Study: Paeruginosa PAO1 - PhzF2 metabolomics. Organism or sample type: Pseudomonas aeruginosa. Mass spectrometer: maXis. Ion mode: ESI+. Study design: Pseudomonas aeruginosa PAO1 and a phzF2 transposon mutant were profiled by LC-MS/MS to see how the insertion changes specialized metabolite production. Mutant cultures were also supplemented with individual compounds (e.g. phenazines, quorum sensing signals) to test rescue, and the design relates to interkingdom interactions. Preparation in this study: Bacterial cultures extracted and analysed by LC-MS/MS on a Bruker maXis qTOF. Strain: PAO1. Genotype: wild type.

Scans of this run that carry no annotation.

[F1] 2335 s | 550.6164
{548.6093:100; 547.4016:61; 482.2666:97; 481.2529:42; 399.2994:61; 355.0647:45; 298.3480:52; 295.1528:77; 271.1961:71; 264.2662:65; 223.0678:65; 211.0571:68; 135.0025:65; 115.9693:61}

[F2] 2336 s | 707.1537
{563.5487:58; 440.3261:51; 431.0820:55; 373.1003:53; 372.1003:59; 358.0619:59; 357.0627:49; 356.0695:79; 355.0677:90; 340.2962:66; 339.2899:52; 301.0568:49; 285.0103:49; 226.9540:100}

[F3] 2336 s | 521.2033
{519.3405:22; 437.2314:33; 400.1674:24; 399.1722:30; 378.1965:38; 377.1949:25; 234.1153:30; 223.0886:21; 217.1384:23; 209.0893:21; 177.0930:100; 135.0048:21; 115.0461:23; 105.0365:20}

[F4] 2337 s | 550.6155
{548.6277:81; 548.5464:89; 548.3890:56; 547.3436:70; 482.2578:63; 481.2561:63; 397.9656:89; 355.0748:59; 313.1660:59; 281.0488:74; 158.9617:56; 151.1114:85; 117.9693:100}

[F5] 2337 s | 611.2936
{609.3885:27; 404.2516:34; 357.0692:40; 355.0738:100; 299.0634:31; 283.0424:27; 270.9771:32; 234.1149:26; 233.1103:45; 221.0880:28; 200.9534:37; 168.0641:27; 149.0470:49; 135.0046:57}

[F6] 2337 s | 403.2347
{401.2431:7; 341.3699:5; 306.1153:6; 284.2654:6; 283.2646:5; 251.1195:8; 249.0159:6; 245.0749:6; 235.1076:7; 234.1159:31; 233.1135:100; 186.9728:8; 171.0150:6; 129.9846:6}

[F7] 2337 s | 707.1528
{563.5312:48; 431.0883:39; 373.1026:49; 372.1040:67; 359.0302:43; 357.0715:93; 356.0714:100; 355.0697:86; 339.2881:49; 301.0618:48; 300.0662:47; 226.9532:55; 225.0597:44; 223.0659:64}

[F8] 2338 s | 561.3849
{559.3840:73; 559.3362:80; 526.3380:50; 505.3256:59; 394.2377:52; 393.1876:84; 340.0981:50; 237.1126:100; 233.1107:64; 226.9482:75; 218.9207:45; 202.0874:43; 195.0988:100; 178.1159:50}

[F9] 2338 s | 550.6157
{548.6311:100; 547.2758:71; 481.2645:96; 344.2360:75; 314.3350:75; 313.1867:100; 298.3376:71; 296.3318:71; 294.1373:68; 267.0470:86; 226.9470:100; 225.1187:71; 223.0708:75; 210.0482:96}

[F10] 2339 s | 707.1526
{446.1204:27; 431.0867:32; 430.0941:42; 373.0974:61; 372.1028:39; 360.0260:29; 359.0257:27; 357.0632:72; 356.0737:41; 355.0690:100; 340.2924:28; 299.0625:42; 281.0482:28; 223.0611:35}

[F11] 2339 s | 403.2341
{401.2782:5; 400.3108:13; 341.3607:11; 340.3528:7; 339.1636:7; 327.7481:7; 296.9586:7; 234.1195:11; 233.1136:100; 232.2480:7; 215.0981:10; 186.1254:9; 135.0048:15; 129.9856:8}

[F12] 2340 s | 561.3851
{559.3892:52; 559.3493:34; 559.1190:50; 445.2259:40; 394.1809:36; 393.1864:100; 379.1722:52; 284.2715:42; 235.0564:38; 226.9510:40; 199.0629:38; 136.0952:46; 133.0894:44}

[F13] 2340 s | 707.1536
{563.5400:59; 431.0905:83; 361.0286:85; 357.0739:81; 356.0764:100; 355.0674:100; 340.2954:63; 339.2891:61; 301.0607:67; 300.0628:64; 226.9518:95; 225.0603:58; 224.0638:72; 223.0597:54}

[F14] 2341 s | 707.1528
{563.5409:59; 375.0959:42; 373.0950:42; 372.1015:45; 358.0661:37; 357.0657:85; 356.0676:100; 355.0746:68; 339.2906:36; 300.0658:37; 299.0689:49; 283.0489:38; 226.9551:63; 223.0638:35}

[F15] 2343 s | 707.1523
{564.5493:30; 563.5397:37; 431.0905:32; 429.0829:29; 373.1023:30; 359.0274:58; 356.0695:55; 340.2996:29; 300.0650:39; 227.9564:38; 226.9518:100; 225.0407:29; 223.0679:43; 184.0760:45}

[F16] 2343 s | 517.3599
{415.1929:17; 377.2025:17; 355.1863:20; 344.1435:17; 343.2220:18; 335.1290:17; 317.2039:17; 316.1529:16; 257.0017:17; 205.0861:19; 188.9600:17; 177.0917:100; 174.9389:17; 128.9527:19}

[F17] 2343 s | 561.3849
{559.3657:36; 559.3204:23; 399.3311:32; 393.1847:29; 387.2138:32; 379.1737:100; 330.8510:33; 226.9511:42; 218.9303:33; 151.0746:30; 147.0496:33; 117.0897:47; 107.0122:32}

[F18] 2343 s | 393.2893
{393.2933:56; 391.1895:31; 247.1773:39; 184.0747:43; 149.0505:34; 149.0236:100; 123.0374:43}

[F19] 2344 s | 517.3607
{515.3734:38; 515.3163:60; 457.2462:32; 399.1778:22; 386.2869:32; 345.1418:25; 226.9600:31; 178.0960:26; 177.0918:100; 176.9923:29; 167.0723:32; 135.0001:34; 111.0483:29; 105.0364:32}

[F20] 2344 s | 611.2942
{609.3131:27; 418.9913:21; 415.0406:17; 357.0695:17; 356.0704:16; 355.0728:100; 300.0663:17; 299.0604:50; 245.1089:19; 240.1132:16; 239.0933:36; 226.9492:19; 200.9467:26; 135.0070:26}

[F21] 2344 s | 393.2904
{391.2547:31; 391.1962:56; 327.2321:26; 281.1734:24; 264.2633:29; 218.1121:32; 177.0082:42; 149.0223:100; 137.1316:31}

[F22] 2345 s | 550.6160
{482.2530:20; 481.2679:28; 480.2354:24; 463.2268:16; 417.2941:17; 408.2803:16; 407.2766:52; 358.1942:19; 357.1878:100; 355.0758:16; 298.3305:16; 211.1324:50; 181.0548:16; 125.1282:15}

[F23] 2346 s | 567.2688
{565.3683:12; 565.2763:9; 565.1795:6; 564.5463:6; 481.2361:7; 463.2054:8; 294.9385:8; 277.2214:6; 269.2543:6; 266.2155:6; 227.9570:6; 226.9519:100; 158.9642:66; 135.0024:6}

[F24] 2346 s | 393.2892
{391.2419:50; 347.1670:52; 345.2324:55; 298.2755:50; 281.1885:60; 281.1652:95; 229.1340:68; 227.1907:50; 221.1148:55; 174.0025:52; 158.1503:50; 149.0250:100; 139.0711:50; 121.1019:60}

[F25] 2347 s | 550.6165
{548.6151:26; 481.2537:21; 408.2789:18; 407.2766:100; 358.1929:22; 357.1899:85; 354.2200:15; 321.1291:15; 305.2112:14; 298.3511:17; 211.1305:98; 187.0542:19; 171.1319:21; 169.0507:16}

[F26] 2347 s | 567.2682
{565.3748:10; 565.2930:5; 561.2911:5; 520.3693:4; 482.2574:4; 366.1370:4; 332.2086:4; 316.2059:5; 294.9440:8; 227.9548:9; 226.9512:100; 205.1145:4; 158.9639:45; 122.9668:5}

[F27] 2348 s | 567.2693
{565.3657:11; 565.2310:5; 514.4031:4; 497.0316:5; 339.1410:5; 294.9294:7; 227.9526:10; 226.9516:100; 195.0987:5; 163.0817:6; 159.9658:5; 158.9641:49; 102.0419:4; 90.9765:7}

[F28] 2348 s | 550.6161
{547.3352:15; 482.2729:20; 481.2645:32; 408.2813:19; 407.2761:80; 358.1810:17; 357.1881:100; 347.1893:15; 211.1293:100; 197.0812:14; 187.0567:13; 171.1422:19; 153.1319:24; 135.1155:25}

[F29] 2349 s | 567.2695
{565.2691:7; 465.2403:8; 351.7020:5; 294.9424:9; 228.9516:5; 226.9887:6; 226.9518:100; 213.1251:5; 168.9382:5; 158.9630:45; 149.0552:5; 147.0519:5; 117.0810:7; 90.9772:7}

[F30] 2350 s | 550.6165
{481.2683:13; 408.2792:27; 407.2761:100; 358.1927:16; 357.1883:81; 355.0736:9; 298.3448:11; 211.1291:78; 209.0477:10; 187.0583:12; 171.1370:12; 169.0474:9; 153.1281:11; 136.1205:13}

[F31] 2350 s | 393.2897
{393.2902:58; 374.2704:58; 369.2328:61; 358.0736:70; 210.1254:73; 184.0719:97; 149.0240:100}

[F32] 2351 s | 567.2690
{565.2902:7; 564.6035:5; 497.2719:5; 295.2990:5; 228.9649:10; 227.9560:5; 226.9518:100; 191.1009:4; 160.9739:6; 159.9672:5; 158.9638:52; 146.0748:5; 116.0786:5; 90.9786:5}

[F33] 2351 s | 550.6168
{548.6128:21; 481.2631:12; 408.2788:28; 407.2770:77; 358.1895:14; 357.1894:100; 313.1816:15; 298.3472:16; 212.1366:17; 211.1332:83; 187.0595:16; 171.1398:15; 169.0481:19; 158.9667:18}

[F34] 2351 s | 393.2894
{391.1951:100; 290.1992:50; 281.1653:42; 279.1452:50; 275.1135:53; 184.0724:45; 180.0984:50; 150.0256:53; 149.0234:88; 129.0488:57; 121.0604:57; 109.0999:47}

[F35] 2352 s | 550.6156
{511.3732:13; 483.2646:11; 481.2569:16; 450.7428:11; 408.2898:13; 407.2764:100; 364.8900:11; 357.1898:84; 296.3384:11; 281.9359:10; 229.1389:10; 212.1295:11; 211.1328:62; 111.0818:11}

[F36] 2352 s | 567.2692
{565.6145:5; 565.3745:10; 565.1700:5; 564.8156:5; 362.9398:5; 294.9394:12; 291.1583:5; 267.2709:5; 228.9505:7; 227.9525:8; 226.9518:100; 159.9648:5; 158.9647:57; 147.0499:5}

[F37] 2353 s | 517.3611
{475.4130:17; 427.2928:19; 382.2992:14; 377.1918:14; 363.2548:14; 277.2148:15; 246.0437:14; 189.1021:19; 181.1565:14; 177.0917:100; 175.0339:17; 171.0148:16; 138.0132:15; 129.9855:14}

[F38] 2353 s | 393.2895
{391.1944:69; 391.1441:69; 305.1799:63; 281.1732:89; 276.1927:54; 184.0773:63; 149.0209:100; 107.0883:60}

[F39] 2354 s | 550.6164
{481.2532:21; 408.2825:67; 407.2757:100; 357.1876:88; 341.3087:16; 298.3481:38; 223.0705:21; 207.9950:14; 193.0545:14; 191.1803:14; 148.0398:14; 137.1338:16; 135.1225:17; 105.0710:18}

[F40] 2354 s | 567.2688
{565.4029:10; 565.3598:14; 497.3599:5; 493.1560:6; 362.9277:17; 301.0670:6; 228.9565:6; 226.9521:100; 200.9467:5; 158.9649:55; 149.1329:6; 141.1469:5; 100.0452:5; 90.9774:5}

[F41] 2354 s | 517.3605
{515.1929:30; 399.1877:29; 343.2511:23; 342.2094:23; 318.2456:26; 280.1125:24; 265.1037:23; 221.9611:22; 189.1239:28; 183.1073:22; 178.0971:44; 177.0909:100; 174.9347:24; 145.0685:29}

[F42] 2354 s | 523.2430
{521.3432:21; 521.2840:15; 521.2153:100; 520.5278:10; 399.1817:12; 385.1385:9; 345.1695:9; 279.2910:9; 184.0719:8; 178.0928:19; 177.0910:59; 115.0758:9; 111.0420:9; 105.0364:9}

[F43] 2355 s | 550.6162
{548.6089:23; 547.3607:29; 481.2640:59; 461.2560:21; 422.7630:23; 408.2806:22; 407.2800:100; 366.2397:22; 357.1933:73; 313.1638:22; 299.0934:20; 211.1304:29; 211.0547:20; 164.1170:27}

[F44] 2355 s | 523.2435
{521.3430:30; 521.2139:100; 520.2127:7; 483.3452:12; 399.1799:26; 377.1827:11; 341.3033:10; 252.8743:13; 210.1140:11; 182.9003:12; 178.0965:14; 177.0909:98; 105.0292:15}

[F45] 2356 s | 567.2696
{565.5530:5; 565.3627:8; 565.2684:4; 564.6378:7; 564.3966:4; 331.1656:5; 303.2343:5; 228.9595:5; 227.9548:11; 227.0978:5; 226.9523:100; 218.2002:5; 159.9659:5; 158.9646:47}

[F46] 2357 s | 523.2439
{521.3467:19; 521.2145:91; 518.1354:10; 399.1790:13; 351.1355:11; 287.1987:10; 271.1501:16; 270.1883:10; 215.1270:10; 178.0945:15; 177.0909:100; 165.0838:9; 155.1267:11; 105.0344:16}

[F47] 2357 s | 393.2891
{391.2132:87; 379.3114:74; 321.3286:51; 281.1718:49; 264.2724:56; 222.2190:54; 149.0248:100; 145.0454:59; 93.0671:51}

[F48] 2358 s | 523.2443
{521.6358:8; 521.3522:18; 521.3162:11; 521.2154:100; 520.5464:8; 377.1931:12; 363.2967:9; 341.1475:9; 187.1739:9; 178.0946:16; 177.0909:53; 123.0462:10; 122.0974:8; 105.0324:15}

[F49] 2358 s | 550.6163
{548.6207:57; 548.4064:41; 485.1077:82; 482.2707:51; 481.2608:100; 461.3242:43; 357.1914:41; 316.1530:49; 312.2055:45; 298.3489:90; 263.1939:41; 226.0893:41; 211.1392:51; 209.0461:82}

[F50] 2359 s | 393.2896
{393.2935:55; 391.1915:70; 390.2365:48; 323.2529:45; 281.1620:45; 264.2779:100; 226.9422:48; 207.1702:45; 184.0704:39; 171.0175:43; 150.0262:45; 149.0203:80; 120.9882:48; 106.0722:43}

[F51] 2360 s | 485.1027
{483.3654:75; 482.2691:60; 424.2566:60; 417.1966:57; 302.0626:97; 301.0591:85; 287.0110:100; 282.0565:60; 257.0558:62; 251.1287:57; 227.0417:90; 223.0637:57; 151.0428:55; 149.0625:53}

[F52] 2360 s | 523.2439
{521.3503:17; 521.2157:100; 400.1882:13; 399.1702:19; 285.1401:10; 205.0889:9; 202.1126:11; 189.0966:9; 178.0971:10; 177.0914:63; 153.0582:9; 105.0334:9; 102.1244:9; 102.0340:11}

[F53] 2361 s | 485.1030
{482.2554:40; 301.0609:100; 300.0621:38; 299.0706:31; 287.0030:60; 283.0455:40; 282.0547:22; 282.0195:19; 229.0228:21; 227.0404:36; 225.0664:44; 224.0648:31; 218.9764:19; 209.0260:26}

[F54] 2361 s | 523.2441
{521.3482:13; 521.2167:100; 399.1752:12; 391.1718:13; 377.2004:22; 372.9870:13; 305.1522:12; 251.0689:13; 178.0925:18; 177.0907:49; 149.0432:13; 123.0462:12; 120.9991:13; 119.0711:14}

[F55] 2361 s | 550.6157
{537.5234:13; 487.1136:14; 486.1171:38; 485.1122:100; 481.2605:17; 472.5258:9; 459.9034:9; 298.3487:11; 296.3385:9; 293.1432:9; 197.9785:9; 176.9712:9; 164.9306:8; 150.1303:8}

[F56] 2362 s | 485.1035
{482.2331:32; 357.0688:28; 303.0634:30; 302.0560:30; 301.0607:100; 300.0619:64; 299.0613:53; 281.0532:27; 227.0445:53; 225.0556:35; 223.0649:71; 208.0374:36; 207.0352:34; 149.0464:29}

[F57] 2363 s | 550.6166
{548.4301:12; 487.1163:18; 486.1163:27; 485.1129:100; 483.2627:8; 481.2712:21; 467.0999:8; 434.2389:8; 311.2929:8; 298.3426:14; 195.0963:9; 175.0324:9; 158.9656:9; 139.9708:8}

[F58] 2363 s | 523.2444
{521.3397:12; 521.2188:100; 400.1883:10; 399.1713:16; 377.1965:10; 376.3165:10; 270.2540:11; 252.8849:13; 178.0955:11; 177.0925:41; 145.0648:10; 135.0118:10; 106.0365:10; 105.0304:14}

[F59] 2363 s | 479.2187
{477.3238:9; 355.0674:17; 300.0650:29; 299.0620:89; 285.0096:19; 282.0505:11; 281.0525:22; 226.0439:12; 225.0440:75; 224.0652:26; 223.0642:100; 207.0316:21; 167.0583:9; 149.0449:12}

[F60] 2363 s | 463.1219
{393.2158:13; 301.0579:18; 300.0629:31; 299.0621:100; 297.0813:13; 285.0122:15; 283.0347:16; 282.0519:13; 281.0487:43; 226.0461:13; 225.0449:77; 224.0646:20; 223.0642:56; 207.0309:17}

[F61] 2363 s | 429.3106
{427.2961:14; 380.2496:18; 329.2438:20; 324.3265:22; 312.2950:13; 269.1469:17; 226.9534:49; 195.0047:22; 168.0635:17; 167.0597:18; 158.9649:100; 90.9775:29}

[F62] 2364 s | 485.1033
{483.3737:39; 482.2727:65; 482.2316:45; 357.0646:52; 301.0568:88; 299.0669:99; 283.0462:39; 281.0557:36; 226.0436:52; 225.0608:62; 224.0677:100; 223.0647:80; 207.0377:65; 151.0405:36}

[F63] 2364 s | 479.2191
{356.0686:11; 355.0690:22; 301.0623:14; 300.0612:21; 299.0626:100; 285.0105:11; 282.0540:10; 281.0532:35; 226.0432:10; 225.0439:61; 224.0662:23; 223.0641:100; 207.0320:27; 149.0473:14}

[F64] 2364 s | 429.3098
{427.3007:11; 427.2683:11; 397.0497:10; 374.9598:9; 309.2858:11; 294.9437:8; 226.9532:29; 189.0197:10; 158.9646:100; 155.0179:9; 153.9995:8; 149.0473:11; 133.9878:11; 90.9757:9}

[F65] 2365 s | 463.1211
{301.0635:15; 300.0611:23; 299.0622:100; 297.0809:14; 285.0073:28; 284.0327:10; 282.0533:14; 281.0526:58; 226.0453:10; 225.0439:65; 223.0644:60; 207.0334:40; 167.0565:12; 149.0443:13}

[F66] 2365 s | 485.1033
{482.2404:73; 358.0611:33; 302.0627:40; 301.0571:99; 300.0691:28; 299.0631:35; 283.0457:32; 281.0549:27; 226.0644:31; 225.0601:94; 224.0664:35; 223.0641:100; 208.0375:54; 207.0357:30}

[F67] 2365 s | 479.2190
{355.0689:34; 301.0605:11; 300.0622:28; 299.0620:100; 286.0068:12; 285.0116:16; 282.0486:20; 281.0518:51; 226.0448:19; 225.0442:86; 224.0650:29; 223.0659:99; 207.0323:22; 149.0447:16}

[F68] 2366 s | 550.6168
{548.6089:6; 487.1271:8; 486.1132:23; 485.1120:100; 481.2670:14; 469.9146:10; 467.0869:9; 420.2894:8; 383.2410:9; 355.0928:8; 300.8190:8; 298.3525:9; 288.1264:9; 158.9614:15}

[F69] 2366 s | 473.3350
{471.3813:27; 345.2438:35; 265.9562:34; 226.9512:32; 189.0941:68; 163.0718:30; 157.0995:28; 156.0197:27; 153.0051:52; 144.0773:27; 137.0083:49; 135.0029:100; 121.0146:27; 117.0747:35}

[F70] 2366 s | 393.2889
{391.2053:76; 353.2031:66; 303.2311:72; 281.1731:48; 263.1673:66; 262.1752:62; 251.1983:69; 251.0502:72; 184.0706:72; 149.0252:100; 124.9971:69}

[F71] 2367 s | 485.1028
{482.2344:100; 301.0586:72; 287.0079:50; 283.0553:85; 268.9838:46; 243.0650:56; 227.0398:93; 225.0586:91; 224.0786:54; 224.0578:85; 223.0627:72; 191.0019:46; 168.0660:52; 146.9846:46}

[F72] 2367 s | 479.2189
{477.3272:13; 477.2350:17; 355.0670:21; 301.0632:13; 300.0627:22; 299.0614:70; 282.0496:19; 281.0520:48; 226.0419:15; 225.0437:43; 224.0656:14; 223.0643:100; 207.0317:24; 167.0567:16}

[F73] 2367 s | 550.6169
{548.3553:21; 495.3891:18; 486.1159:16; 485.7486:15; 485.1101:100; 483.1052:15; 482.3538:15; 481.2649:37; 391.1956:15; 383.2160:13; 298.3486:14; 277.1422:15; 227.0261:15; 129.9902:21}

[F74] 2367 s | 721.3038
{685.4270:2; 681.4807:5; 599.2925:2; 578.5398:2; 577.5147:2; 362.9228:3; 345.1306:2; 242.9204:3; 226.9538:5; 185.0757:9; 184.0738:100; 177.0900:5; 124.9993:2}

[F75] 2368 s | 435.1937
{433.3484:80; 433.2942:100; 433.2107:62; 432.3406:49; 393.2944:69; 348.2689:42; 267.0924:42; 228.9525:40; 225.0709:60; 214.9901:49; 180.9854:47; 163.0718:49; 139.0735:58; 115.0753:51}

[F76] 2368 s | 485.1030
{483.3173:37; 483.2462:92; 482.2416:100; 481.2805:39; 349.1812:61; 301.0566:53; 283.0886:37; 283.0505:75; 236.9260:41; 225.0711:41; 168.0533:49; 150.0647:49; 141.1165:41; 129.9880:37}

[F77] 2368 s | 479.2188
{477.3118:34; 477.2697:22; 462.8040:19; 360.0337:19; 355.0703:29; 301.1332:18; 300.0654:46; 299.0584:98; 285.0148:40; 281.0521:40; 267.0001:23; 225.0455:30; 224.0636:43; 223.0646:100}

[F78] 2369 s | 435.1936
{433.2893:90; 432.3192:59; 397.2403:66; 393.2943:66; 369.2565:66; 337.1396:59; 330.2405:66; 258.1445:79; 233.1247:66; 203.0455:100; 178.9978:59; 138.9799:76}

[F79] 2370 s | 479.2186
{477.3403:79; 476.3737:45; 476.3329:51; 393.3064:51; 337.1488:49; 299.0598:72; 281.0499:72; 268.9838:45; 227.0364:45; 225.0411:60; 223.0616:100; 184.0721:43; 133.0837:45; 121.0122:43}

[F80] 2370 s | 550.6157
{548.2389:65; 481.2338:71; 461.1411:65; 441.0942:68; 408.2654:74; 363.2399:71; 298.3032:81; 277.1753:87; 226.9572:100; 209.0491:61; 207.1387:74; 158.9632:65; 146.9810:68; 119.0863:77}

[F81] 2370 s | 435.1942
{433.2909:100; 433.2041:35; 432.3407:39; 419.2342:37; 418.2943:41; 380.4007:35; 321.1471:54; 267.0956:24; 250.0713:37; 229.0108:46; 179.0033:39; 158.9642:89}

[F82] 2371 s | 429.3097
{427.3057:16; 427.2597:12; 427.1200:12; 394.1897:13; 311.2938:23; 226.9547:30; 191.0813:14; 161.0188:12; 158.9637:100; 147.0784:12; 137.0105:12; 135.0901:12; 104.0199:12; 90.9774:30}

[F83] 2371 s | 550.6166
{541.4433:51; 530.4370:49; 481.2634:100; 412.2360:49; 407.2745:83; 383.1995:46; 378.2508:51; 313.1877:93; 293.7220:56; 288.1902:59; 272.1790:46; 265.9558:46; 210.0561:51; 200.9552:46}

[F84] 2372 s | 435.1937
{433.2846:100; 432.2722:74; 393.2925:82; 373.2557:85; 365.1329:74; 353.1914:74; 274.1344:85; 264.2367:74; 255.1559:78; 251.1223:74; 185.1255:74; 179.0004:82; 165.9945:85; 146.9806:82}

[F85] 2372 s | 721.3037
{719.4857:3; 685.4446:3; 600.2820:2; 578.5311:2; 430.9143:3; 345.1299:4; 283.0229:2; 242.9245:2; 226.9523:4; 185.0771:8; 184.0741:100; 177.0918:11; 164.0063:4; 104.1058:3}

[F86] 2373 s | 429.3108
{427.3076:21; 427.2567:16; 309.2802:16; 246.9991:14; 226.9509:28; 179.0112:16; 158.9650:100; 157.9653:16; 153.0902:16; 150.0465:17; 90.9763:28}

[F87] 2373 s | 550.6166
{502.3927:39; 489.3881:36; 482.2551:61; 481.2691:64; 458.3823:41; 432.3842:39; 407.2763:100; 352.3252:34; 298.3391:34; 281.0619:34; 226.9490:56; 223.0676:36; 209.0489:32; 147.1267:51}

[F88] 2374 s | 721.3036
{685.4299:3; 681.4857:5; 578.5190:4; 561.5255:4; 461.3263:3; 362.9262:3; 353.2362:3; 226.9495:9; 185.0767:9; 184.0738:100; 178.0941:3; 177.0911:5; 164.0078:8; 120.9683:4}

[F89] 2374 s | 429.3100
{427.3404:13; 427.2578:26; 387.2447:16; 310.2828:13; 261.1654:14; 226.9516:23; 184.0691:13; 158.9651:100; 153.0877:17; 109.0977:15; 90.9743:14}

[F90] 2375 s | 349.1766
{347.1752:41; 261.1461:81; 235.1048:72; 162.0575:62; 155.0226:62; 129.9900:100}

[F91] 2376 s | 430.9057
{429.3193:100; 393.3010:6; 317.2991:5; 311.2962:9; 302.1304:5; 301.1393:7; 230.0196:5; 227.9615:5; 226.9515:10; 176.9736:6; 171.0199:6; 159.9642:5; 158.9640:53; 90.0609:5}
